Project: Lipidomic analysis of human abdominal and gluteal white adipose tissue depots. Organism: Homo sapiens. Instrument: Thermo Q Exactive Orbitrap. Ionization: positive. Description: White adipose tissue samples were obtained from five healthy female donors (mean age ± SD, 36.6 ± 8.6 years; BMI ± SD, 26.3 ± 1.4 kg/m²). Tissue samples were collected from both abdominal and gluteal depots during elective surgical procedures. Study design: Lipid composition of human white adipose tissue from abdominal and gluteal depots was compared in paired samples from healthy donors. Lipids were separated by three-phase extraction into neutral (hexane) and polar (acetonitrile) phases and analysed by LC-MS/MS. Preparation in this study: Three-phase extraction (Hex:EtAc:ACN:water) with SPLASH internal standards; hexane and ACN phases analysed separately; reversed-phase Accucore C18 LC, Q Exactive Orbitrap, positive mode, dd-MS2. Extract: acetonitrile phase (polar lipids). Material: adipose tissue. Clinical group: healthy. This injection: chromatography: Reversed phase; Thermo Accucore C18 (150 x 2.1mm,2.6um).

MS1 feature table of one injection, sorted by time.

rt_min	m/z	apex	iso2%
33.74	542.824	2.7e4	-
33.74	758.759	2.0e4	-
33.74	280.213	1.9e4	-
33.74	490.376	1.7e4	-
33.79	266.928	3.4e4	-
33.79	504.819	2.4e4	-
33.79	306.873	2.1e4	-
33.79	544.767	1.8e4	-
33.79	311.259	1.6e4	-
33.79	552.396	1.6e4	-
33.79	271.117	1.5e4	-
33.84	699.842	2.5e4	-
33.84	328.082	1.8e4	-
33.84	337.236	1.8e4	-
33.88	610.811	3.1e4	-
33.88	440.811	2.7e4	-
33.88	298.202	2.1e4	-
33.88	391.920	2.0e4	-
33.88	432.239	1.9e4	-
33.93	274.166	2.1e4	-
33.93	334.223	2.0e4	-
33.97	286.202	2.6e4	-
33.97	746.785	2.2e4	-
33.97	295.191	2.0e4	-
33.97	313.202	1.7e4	-
34.02	294.207	1.7e4	-
34.06	678.798	2.8e4	-
34.06	359.953	1.9e4	-
34.11	269.139	2.3e4	-
34.11	696.789	2.1e4	-
34.11	261.132	1.9e4	-
34.11	618.772	1.7e4	-
34.16	448.365	1.9e4	-
34.20	340.260	2.1e4	-
34.20	307.248	1.9e4	-
34.20	300.182	1.8e4	-
34.20	388.270	1.7e4	-
34.25	314.233	2.1e4	-
34.25	557.369	1.7e4	-
34.29	402.235	1.9e4	-
